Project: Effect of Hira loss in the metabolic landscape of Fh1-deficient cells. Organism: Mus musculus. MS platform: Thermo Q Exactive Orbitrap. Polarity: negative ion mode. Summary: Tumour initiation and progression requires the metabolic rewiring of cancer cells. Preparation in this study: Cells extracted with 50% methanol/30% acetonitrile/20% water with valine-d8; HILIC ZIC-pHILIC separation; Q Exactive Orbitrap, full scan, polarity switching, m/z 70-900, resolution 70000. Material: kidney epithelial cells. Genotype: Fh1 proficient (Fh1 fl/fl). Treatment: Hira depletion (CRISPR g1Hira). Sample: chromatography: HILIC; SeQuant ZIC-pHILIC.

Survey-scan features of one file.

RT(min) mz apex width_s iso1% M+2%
10.47 129.541 1.3e5 11 - -
10.47 245.972 1.3e5 11 - -
10.47 321.088 1.3e5 13 - -
10.49 168.028 1.2e6 15 - -
10.49 357.134 1.1e6 14 14 -
10.49 315.082 7.8e5 11 10 -
10.49 260.024 4.0e5 10 - -
10.49 293.100 2.3e5 13 - -
10.51 78.959 3.6e5 6 - -
10.51 295.095 3.4e5 13 - -
10.51 475.113 2.5e5 10 - -
10.51 251.166 2.0e5 43 - -
10.51 244.023 1.8e5 6 - -
10.51 335.075 1.6e5 7 - -
10.51 141.003 1.0e5 14 - -
10.53 307.115 2.9e5 9 - -
10.53 257.079 1.5e5 9 - -
10.53 234.159 1.3e5 8 - -
10.53 810.159 1.1e5 14 - -
10.55 110.985 9.7e5 8 - -
10.55 121.041 3.1e5 40 - -
10.55 418.071 2.1e5 14 - -
10.55 192.067 1.1e5 11 - -
10.55 238.128 1.1e5 6 - -
10.55 311.115 1.1e5 9 - -
10.55 80.012 1.1e5 11 - -
10.57 275.089 9.7e5 9 14 -
10.57 320.012 4.0e5 8 - -
10.57 236.174 3.4e5 186 - -
10.57 488.163 3.4e5 15 - -
10.57 188.963 3.2e5 9 - -
10.57 266.941 2.8e5 7 - -
10.57 125.900 2.7e5 9 - -
10.57 267.073 2.4e5 13 - -
10.57 96.977 1.9e5 32 - -
10.57 541.058 1.9e5 17 - -
10.57 258.039 1.7e5 8 - -
10.57 386.004 1.7e5 14 - -
10.57 539.148 1.4e5 12 - -
10.57 135.082 1.4e5 9 - -
